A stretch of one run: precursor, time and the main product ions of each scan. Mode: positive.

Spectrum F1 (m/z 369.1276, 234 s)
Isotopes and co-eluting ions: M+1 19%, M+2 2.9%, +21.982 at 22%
strong (>30%): 204.040
medium (5-30%): 67.981 147.016 160.048 176.044 186.027 369.130
weak (<5%): 56.965 120.084 222.052

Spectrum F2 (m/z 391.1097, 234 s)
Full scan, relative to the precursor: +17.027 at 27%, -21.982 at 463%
strong (>30%): 204.038 391.113
medium (5-30%): 147.016 149.027 176.040 186.027 244.034 299.043 300.050 369.132

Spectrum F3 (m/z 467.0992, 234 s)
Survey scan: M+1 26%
strong (>30%): 376.033 467.094
medium (5-30%): 302.028 320.030 375.028 391.108
weak (<5%): 118.950 146.064 166.079 172.012

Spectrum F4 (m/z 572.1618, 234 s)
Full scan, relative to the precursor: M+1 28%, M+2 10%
strong (>30%): 572.162
weak (<5%): 76.020 166.092 287.001 407.085 425.089 467.100 480.101 481.105 570.405

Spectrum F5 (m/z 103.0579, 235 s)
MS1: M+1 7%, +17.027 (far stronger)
strong (>30%): 51.025 77.042
medium (5-30%): 53.039 103.059
weak (<5%): 50.016

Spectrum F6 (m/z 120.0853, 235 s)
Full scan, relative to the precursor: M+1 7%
strong (>30%): 77.041 91.057 103.058
medium (5-30%): 53.041 120.084
weak (<5%): 51.024 65.041 93.070 102.049 105.048

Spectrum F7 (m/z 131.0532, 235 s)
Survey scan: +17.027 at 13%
strong (>30%): 77.040 103.055
medium (5-30%): 51.024 53.041 91.056 93.073 102.050 105.048 118.069 120.086

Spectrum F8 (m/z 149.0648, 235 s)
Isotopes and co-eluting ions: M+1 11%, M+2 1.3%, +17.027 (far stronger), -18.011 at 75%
strong (>30%): 77.041 79.055 103.057
medium (5-30%): 65.042 91.054 93.077 107.054
weak (<5%): 53.042 94.068 105.048

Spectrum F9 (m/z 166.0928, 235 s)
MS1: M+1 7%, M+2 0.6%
strong (>30%): 103.058 120.089
medium (5-30%): 77.041 79.057 91.057 93.073
weak (<5%): 107.052

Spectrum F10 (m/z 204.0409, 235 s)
strong (>30%): 67.981 118.066 146.065
medium (5-30%): 56.967 102.970 115.056 142.069 143.081 144.088 190.022

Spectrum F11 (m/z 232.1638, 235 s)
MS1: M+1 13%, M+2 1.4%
strong (>30%): 85.031
weak (<5%): 60.083

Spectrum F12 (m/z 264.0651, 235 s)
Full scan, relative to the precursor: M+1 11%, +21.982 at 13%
strong (>30%): 67.984 85.031 204.038
medium (5-30%): 56.965 98.977 147.016 160.048 176.044 186.027 190.026

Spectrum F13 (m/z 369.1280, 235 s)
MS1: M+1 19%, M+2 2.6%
strong (>30%): 204.042
medium (5-30%): 56.966 67.982 147.015 176.042 186.031
weak (<5%): 120.084 160.048 222.052 369.124

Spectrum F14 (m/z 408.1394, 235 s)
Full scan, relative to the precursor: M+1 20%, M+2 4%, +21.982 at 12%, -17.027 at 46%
strong (>30%): 243.054
medium (5-30%): 204.042 261.066
weak (<5%): 147.013 156.014 172.014 186.027 188.074 363.117 408.135

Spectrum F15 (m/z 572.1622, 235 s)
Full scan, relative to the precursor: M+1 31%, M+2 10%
strong (>30%): 572.162
medium (5-30%): 243.056
weak (<5%): 156.020 195.016 197.048 204.040 261.068 363.117 407.076 481.099

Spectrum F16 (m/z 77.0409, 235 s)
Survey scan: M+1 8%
strong (>30%): 51.024
medium (5-30%): 41.001 45.929 46.909 49.408 53.353 61.968 63.982 69.881 70.601

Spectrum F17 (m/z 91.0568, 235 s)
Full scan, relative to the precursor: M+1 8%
strong (>30%): 65.039 91.057
medium (5-30%): 41.039 51.023 63.026
weak (<5%): 42.009 47.043 49.988 53.003 62.014

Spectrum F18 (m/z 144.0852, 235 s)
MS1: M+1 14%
strong (>30%): 115.056 117.071 144.083
medium (5-30%): 58.980 77.038 89.039 91.061 103.061 127.059 128.053

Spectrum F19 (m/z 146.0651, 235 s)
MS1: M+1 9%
strong (>30%): 91.058 118.068
medium (5-30%): 58.996 65.041 100.022 117.060
weak (<5%): 72.081 143.083 144.080

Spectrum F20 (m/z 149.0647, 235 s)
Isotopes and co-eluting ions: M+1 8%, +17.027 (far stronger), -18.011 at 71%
strong (>30%): 77.040 79.056 103.057
medium (5-30%): 51.025 53.041 65.039 91.056 93.074 118.068 121.033

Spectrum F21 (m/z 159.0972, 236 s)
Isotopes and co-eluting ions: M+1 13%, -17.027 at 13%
strong (>30%): 115.057 117.059 130.067 132.083 142.068
medium (5-30%): 98.977 105.077 116.050 143.075 159.094

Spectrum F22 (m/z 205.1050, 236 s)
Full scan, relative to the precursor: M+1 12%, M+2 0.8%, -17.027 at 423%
strong (>30%): 118.069 146.065
medium (5-30%): 115.059 130.071 132.085 142.071 143.078 144.087 159.096 170.065

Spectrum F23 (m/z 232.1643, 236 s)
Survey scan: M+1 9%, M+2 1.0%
strong (>30%): 85.031
weak (<5%): 60.083

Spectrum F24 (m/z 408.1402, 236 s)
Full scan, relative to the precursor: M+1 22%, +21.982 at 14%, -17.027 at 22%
strong (>30%): 85.030 243.054
medium (5-30%): 204.040
weak (<5%): 57.034 60.081 144.110 261.071 363.122 408.143

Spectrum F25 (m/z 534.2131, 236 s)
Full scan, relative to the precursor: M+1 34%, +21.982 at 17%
strong (>30%): 369.130
medium (5-30%): 204.042 243.052
weak (<5%): 166.090 261.071 408.143

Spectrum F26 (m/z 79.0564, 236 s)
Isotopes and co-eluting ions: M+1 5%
strong (>30%): 51.026 77.041
medium (5-30%): 43.020 45.927 50.017 52.228 53.041 53.901 60.921 79.056

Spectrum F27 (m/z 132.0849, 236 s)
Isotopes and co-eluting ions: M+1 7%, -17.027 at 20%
strong (>30%): 115.057 117.060
medium (5-30%): 53.041 62.932 77.038 78.041 79.060 86.100 90.047 132.085

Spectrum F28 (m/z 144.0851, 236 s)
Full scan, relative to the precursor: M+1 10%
strong (>30%): 115.057 117.074 144.083
medium (5-30%): 65.042 77.042 91.056 103.058 116.065 127.059 128.051

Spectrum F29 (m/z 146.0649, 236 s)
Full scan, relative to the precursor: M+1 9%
strong (>30%): 91.056 117.060 118.067
medium (5-30%): 58.995 90.050 100.023
weak (<5%): 57.985 65.042 72.082 128.056

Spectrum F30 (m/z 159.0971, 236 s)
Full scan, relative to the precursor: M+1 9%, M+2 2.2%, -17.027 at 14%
strong (>30%): 115.057 117.060 130.067 132.085
medium (5-30%): 98.977 105.072 116.051 118.067 140.053 142.069

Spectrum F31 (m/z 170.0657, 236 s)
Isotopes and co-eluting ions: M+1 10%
strong (>30%): 115.056 170.067
medium (5-30%): 56.966 117.062 124.090 130.070 132.088 142.069
weak (<5%): 100.994 111.096

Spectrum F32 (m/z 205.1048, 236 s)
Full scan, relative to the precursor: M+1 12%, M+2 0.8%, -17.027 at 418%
strong (>30%): 118.069 146.065
medium (5-30%): 115.057 132.085 142.069 143.078 144.085 159.096 170.065
weak (<5%): 130.069

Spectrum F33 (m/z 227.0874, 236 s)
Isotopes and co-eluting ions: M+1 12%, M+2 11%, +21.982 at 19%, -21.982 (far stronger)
strong (>30%): 118.069 144.085 146.064
medium (5-30%): 91.057 117.071 132.085 142.069 143.074 159.096 170.063

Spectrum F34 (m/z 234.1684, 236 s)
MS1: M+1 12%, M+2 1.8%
strong (>30%): 85.030 86.034 87.035
medium (5-30%): 60.082
weak (<5%): 57.035 58.038

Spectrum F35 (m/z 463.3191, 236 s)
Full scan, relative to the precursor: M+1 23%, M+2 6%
strong (>30%): 232.162
medium (5-30%): 85.030 173.088

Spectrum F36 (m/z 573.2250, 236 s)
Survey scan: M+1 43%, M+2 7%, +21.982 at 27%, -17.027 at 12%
strong (>30%): 232.162 408.137
medium (5-30%): 166.092 243.049
weak (<5%): 85.030 173.088 188.076 205.107 369.132 391.110

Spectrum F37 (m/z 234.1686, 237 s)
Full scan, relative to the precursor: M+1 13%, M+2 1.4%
strong (>30%): 85.031 86.036 87.036
medium (5-30%): 60.083
weak (<5%): 71.052 146.113 155.076

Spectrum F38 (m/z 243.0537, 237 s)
strong (>30%): 85.031 86.032 98.977 156.016
medium (5-30%): 56.965 81.999 87.036 174.025 197.048 229.034

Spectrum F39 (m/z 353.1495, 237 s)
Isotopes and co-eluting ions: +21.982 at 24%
strong (>30%): 120.086 188.061 206.074 216.080 307.141 335.143 353.151
medium (5-30%): 146.036 156.021 190.864

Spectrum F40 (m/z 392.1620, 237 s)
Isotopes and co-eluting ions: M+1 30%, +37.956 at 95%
strong (>30%): 120.089 188.063 228.014 320.030 375.137
medium (5-30%): 142.051 149.029 150.031 226.026 260.000

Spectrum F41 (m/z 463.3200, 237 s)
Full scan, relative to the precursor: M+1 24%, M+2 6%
strong (>30%): 232.162
medium (5-30%): 85.030
weak (<5%): 173.088

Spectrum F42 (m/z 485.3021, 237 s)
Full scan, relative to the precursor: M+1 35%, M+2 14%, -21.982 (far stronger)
strong (>30%): 195.067 232.162
medium (5-30%): 173.088 254.141
weak (<5%): 85.031

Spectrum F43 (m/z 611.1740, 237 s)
strong (>30%): 611.178
medium (5-30%): 195.071 254.141 356.078
weak (<5%): 221.090 281.061 355.085 446.080 520.129 528.632

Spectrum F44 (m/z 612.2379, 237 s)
strong (>30%): 447.149
medium (5-30%): 243.054 408.140 430.125
weak (<5%): 103.949 166.099 188.072 205.105 221.096 402.126

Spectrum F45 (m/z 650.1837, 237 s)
strong (>30%): 650.190
medium (5-30%): 408.134 419.213 447.155 466.137 612.189
weak (<5%): 430.122 485.117 567.642 590.134

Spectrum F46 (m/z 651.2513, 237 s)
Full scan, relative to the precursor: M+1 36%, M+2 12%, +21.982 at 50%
strong (>30%): 447.155
medium (5-30%): 243.054 402.129 430.114 466.119 467.130
weak (<5%): 83.049 205.107 420.227 591.128

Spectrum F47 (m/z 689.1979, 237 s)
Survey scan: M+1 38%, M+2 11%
strong (>30%): 458.230 689.195
medium (5-30%): 246.177 447.152 485.114 595.701 625.706 629.152 651.198
weak (<5%): 210.060

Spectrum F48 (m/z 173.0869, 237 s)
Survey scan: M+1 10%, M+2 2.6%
strong (>30%): 43.055 59.063 85.032
medium (5-30%): 42.041 55.056 56.967 89.969 91.064 111.010 112.921

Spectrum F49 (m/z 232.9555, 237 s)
strong (>30%): 85.032 86.035
weak (<5%): 60.082

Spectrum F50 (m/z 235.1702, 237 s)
strong (>30%): 85.032 86.034
medium (5-30%): 87.034
weak (<5%): 60.084 88.042 145.109

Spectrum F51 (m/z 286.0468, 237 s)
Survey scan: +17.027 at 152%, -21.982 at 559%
strong (>30%): 67.981 147.018 160.048 176.039 186.024 204.042
medium (5-30%): 56.964 81.998 174.031 190.028

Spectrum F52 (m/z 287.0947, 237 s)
strong (>30%): 204.044 205.041 214.964 226.079
medium (5-30%): 56.966 67.984 83.000 111.010 120.086 198.965

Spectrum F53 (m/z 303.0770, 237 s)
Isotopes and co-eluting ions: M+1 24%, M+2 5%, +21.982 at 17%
strong (>30%): 156.018 197.043 243.054
medium (5-30%): 81.999 98.978 184.009 186.031 199.062 204.044 229.040

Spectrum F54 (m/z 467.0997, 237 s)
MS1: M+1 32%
strong (>30%): 467.100
medium (5-30%): 156.021 197.049 233.164 243.050 244.063 261.062 320.023 375.040 376.042

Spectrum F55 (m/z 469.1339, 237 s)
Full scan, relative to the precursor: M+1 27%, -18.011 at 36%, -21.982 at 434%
strong (>30%): 243.052 469.137
medium (5-30%): 165.797 244.056 287.020 376.042 409.135 425.084 451.120 467.097

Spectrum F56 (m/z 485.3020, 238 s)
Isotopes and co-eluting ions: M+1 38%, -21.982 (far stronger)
strong (>30%): 195.071 254.144
weak (<5%): 107.016 166.095 243.056 452.096 469.143

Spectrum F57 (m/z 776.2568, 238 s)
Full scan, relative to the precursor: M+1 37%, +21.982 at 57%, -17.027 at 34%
strong (>30%): 195.069 611.165
medium (5-30%): 81.979 94.060 103.916 174.073 220.793 249.055 254.155 265.121

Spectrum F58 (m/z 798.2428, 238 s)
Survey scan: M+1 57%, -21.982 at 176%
strong (>30%): 798.241
medium (5-30%): 55.079 58.963 71.078 132.866 156.137 170.844 210.062 611.168 633.136

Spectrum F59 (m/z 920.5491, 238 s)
strong (>30%): 689.392 920.550
medium (5-30%): 246.184 458.231 702.427 798.265
weak (<5%): 60.028 149.103 193.922 207.874

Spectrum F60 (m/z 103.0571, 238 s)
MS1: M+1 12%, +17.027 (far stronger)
strong (>30%): 77.042
medium (5-30%): 50.017 51.025 53.042 103.059
weak (<5%): 49.009 63.024

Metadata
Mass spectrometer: ABI Sciex 6600 TripleTOF
Study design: Untargeted metabolomics of MCF-7 breast cancer cells comparing control cells with YEATS4 knockdown cells. The study tests how this histone crotonylation reader affects fatty acid metabolism. Pooled QC samples were also run.
Sample: run type: pooled QC; sample source: MCF-7 cell; treatment: quality control; material: Breast cancer cells; chromatography: Reversed phase; ACQUITY UPLC BEH Amide (100 x 2.1mm,1.7um)
Study: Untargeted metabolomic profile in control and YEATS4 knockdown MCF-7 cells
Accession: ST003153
